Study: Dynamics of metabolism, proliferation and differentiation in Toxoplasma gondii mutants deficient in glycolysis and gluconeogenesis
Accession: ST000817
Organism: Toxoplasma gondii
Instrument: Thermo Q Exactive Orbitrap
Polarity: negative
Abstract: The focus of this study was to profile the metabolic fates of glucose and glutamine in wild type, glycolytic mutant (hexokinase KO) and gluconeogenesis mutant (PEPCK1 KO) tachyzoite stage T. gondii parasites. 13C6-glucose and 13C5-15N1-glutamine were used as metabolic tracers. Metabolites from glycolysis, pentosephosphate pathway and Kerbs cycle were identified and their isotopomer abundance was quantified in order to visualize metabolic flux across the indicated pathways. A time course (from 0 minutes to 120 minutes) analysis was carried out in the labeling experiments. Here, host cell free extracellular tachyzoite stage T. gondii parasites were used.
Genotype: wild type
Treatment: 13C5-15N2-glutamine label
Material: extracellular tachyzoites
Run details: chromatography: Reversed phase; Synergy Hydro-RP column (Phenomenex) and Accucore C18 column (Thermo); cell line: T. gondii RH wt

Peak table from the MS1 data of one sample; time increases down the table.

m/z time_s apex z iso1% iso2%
192.928 925 7.4e4 - - -
186.085 925 3.9e4 - - -
324.001 925 8.6e4 - - -
560.234 925 3.8e4 - - -
195.085 926 1.7e5 - - -
568.267 926 2.2e5 - - -
418.072 926 4.4e4 - - -
174.864 926 3.9e4 - - -
511.096 926 3.9e4 - - -
138.906 927 4.5e4 - - -
135.044 927 3.3e4 - - -
645.306 928 1.6e5 1 39 -
554.383 928 4.4e4 - - -
558.191 928 3.6e4 - - -
583.290 928 1.4e5 - - -
172.867 928 1.8e5 - - -
279.160 928 1.0e5 - - -
334.206 928 1.0e5 - - -
417.279 928 6.9e4 - - -
215.165 929 1.6e5 1 13 -
266.103 929 1.5e5 - - -
277.132 929 5.8e4 - - -
452.278 929 4.3e4 - - -
253.145 929 3.7e4 - - -
337.058 929 1.3e5 1 25 79
136.909 929 1.1e5 - - -
169.885 929 4.8e4 - - -
394.976 929 3.4e4 - - -
239.159 929 2.7e5 1 13 -
275.136 929 1.5e5 1 20 18
209.881 929 8.0e4 - - -
438.262 929 4.4e4 - - -
307.158 929 4.1e4 - - -
347.086 929 3.8e4 - - -
763.542 929 3.3e4 - - -
263.165 930 7.8e4 - - -
257.176 930 3.6e4 - - -
853.578 930 3.4e4 - - -
582.285 930 4.4e4 - - -
560.290 930 7.2e4 - - -
326.830 931 4.0e4 - - -
287.223 931 3.4e4 - - -
587.374 931 5.9e4 - - -
391.286 931 4.9e4 - - -
252.851 931 3.7e4 - - -
508.269 931 8.9e4 - - -
673.483 931 3.3e4 - - -
209.154 932 3.6e4 - - -
166.050 932 3.5e4 - - -
398.266 932 1.8e5 - - -
258.916 932 9.5e4 - - -
248.887 932 3.8e4 - - -
437.291 932 3.3e4 - - -
334.987 933 6.1e4 - - -
309.171 933 3.5e4 - - -
185.949 933 8.4e4 - - -
580.266 933 7.1e4 1 48 -
477.250 933 6.8e4 - - -
205.839 933 1.3e5 - - -
399.270 933 5.2e4 - - -
416.075 933 4.4e4 - - -
602.303 934 5.0e4 - - -
113.988 934 3.3e4 - - -
219.910 934 3.2e4 - - -
186.085 934 3.9e4 - - -
467.223 934 4.8e4 - - -
211.134 934 4.1e4 - - -
559.288 935 3.3e5 - - -
464.279 935 2.5e5 1 26 -
548.298 935 3.8e4 - - -
238.931 935 3.6e4 - - -
236.142 935 3.3e4 - - -
613.335 935 1.5e5 1 31 -
316.258 935 3.5e4 - - -
557.099 935 4.8e4 - - -
316.875 936 4.7e4 - - -
152.977 936 3.6e4 - - -
117.928 936 3.5e4 - - -
215.009 936 5.3e4 - - -
494.970 936 3.6e4 - - -
248.855 936 3.3e4 - - -
315.254 936 1.6e5 - - -
584.292 936 4.8e4 - - -
241.144 937 5.8e4 - - -
201.076 937 3.5e4 - - -
594.282 937 5.3e4 - - -
493.148 938 3.7e4 - - -
237.091 938 1.6e5 - - -
570.284 938 4.8e4 - - -
656.319 938 6.7e4 - - -
394.891 939 5.2e4 - - -
578.303 939 1.4e5 1 33 32
481.258 939 7.4e4 - - -
279.143 939 6.5e4 - - -
478.258 939 4.7e4 - - -
198.808 939 3.9e4 - - -
139.075 939 3.6e4 - - -
802.561 940 2.0e5 - - -
851.565 940 1.1e5 1 71 -
826.561 940 5.6e4 - - -
751.538 940 5.6e4 - - -
509.211 940 5.6e4 - - -
113.060 940 5.4e4 - - -
743.399 940 5.1e4 - - -
225.061 940 3.9e4 - - -
548.223 940 3.6e4 - - -
228.846 940 3.4e4 - - -
146.922 940 3.3e4 - - -
600.325 940 8.1e4 - - -
879.596 940 5.2e4 - - -
860.694 940 4.2e4 - - -
627.342 940 4.6e4 - - -
436.284 940 4.1e4 - - -
734.507 940 3.3e4 - - -
657.323 940 3.2e4 - - -
220.146 941 1.1e5 - - -
846.680 941 4.6e4 - - -
594.964 941 3.1e5 - - -
498.180 941 2.8e5 - - -
226.801 941 2.2e5 - - -
830.593 941 1.9e5 1 40 -
850.561 941 1.8e5 - - -
447.300 941 1.8e5 1 28 -
857.676 941 1.8e5 - - -
878.593 941 8.7e4 - - -
481.333 941 6.2e4 - - -
569.127 941 4.6e4 - - -
344.281 941 4.3e4 - - -
806.589 941 4.1e4 - - -
225.149 941 4.1e4 - - -
227.129 941 3.9e4 - - -
305.176 941 3.5e4 - - -
629.248 941 3.4e4 - - -
541.186 941 3.3e4 - - -
521.273 941 3.3e4 - - -
913.583 941 3.3e4 - - -
621.111 941 6.6e4 - - -
182.988 941 4.6e4 - - -
229.144 941 3.4e4 - - -
491.306 941 3.2e4 - - -
492.145 941 1.9e5 1 24 -
782.489 941 1.1e5 - - -
803.497 941 5.1e4 - - -
153.018 941 3.3e4 - - -
554.302 942 4.9e4 - - -
530.967 942 3.6e4 - - -
360.259 942 1.3e5 - - -
167.034 942 3.6e4 - - -
252.851 942 3.5e4 - - -
836.539 943 2.3e5 - - -
285.207 943 1.2e5 - - -
187.842 943 9.2e4 - - -
832.664 943 6.7e4 - - -
789.550 943 5.0e4 - - -
810.528 943 3.6e4 - - -
315.834 943 3.6e4 - - -
299.158 943 3.4e4 - - -
508.208 943 1.5e5 - - -
845.677 943 8.3e4 - - -
362.191 943 6.1e4 - - -
309.153 943 5.0e4 - - -
569.366 943 3.8e4 - - -
488.075 943 3.6e4 - - -
327.233 943 7.4e4 - - -
595.967 943 5.1e4 - - -
763.542 943 4.4e4 - - -
361.262 943 3.7e4 - - -
501.180 943 6.4e4 - - -
502.175 943 3.6e4 - - -
167.888 944 2.4e5 - - -
548.163 944 1.3e5 - - -
267.144 944 1.1e5 - - -
434.268 944 6.9e4 - - -
510.205 944 5.7e4 - - -
323.107 944 5.5e4 - - -
254.879 944 5.0e4 - - -
179.034 944 4.6e4 - - -
551.162 944 3.9e4 - - -
312.255 944 3.8e4 - - -
217.865 944 3.6e4 - - -
256.877 944 3.3e4 - - -
220.814 944 1.9e5 - - -
207.836 944 1.3e5 - - -
175.920 944 6.7e4 - - -
197.081 944 3.6e4 - - -
854.592 944 8.4e4 - - -
237.186 944 5.2e4 - - -
853.579 944 3.7e4 - - -
166.050 944 3.4e4 - - -
237.091 945 1.1e5 - - -
351.158 945 4.0e4 - - -
280.983 945 3.9e4 - - -
662.369 945 3.4e4 - - -
855.595 945 4.2e4 - - -
786.530 945 6.8e4 - - -
206.854 945 5.0e4 - - -
125.023 945 3.6e4 - - -
325.275 945 9.0e4 - - -
864.571 945 7.8e4 - - -
479.168 945 4.6e4 - - -
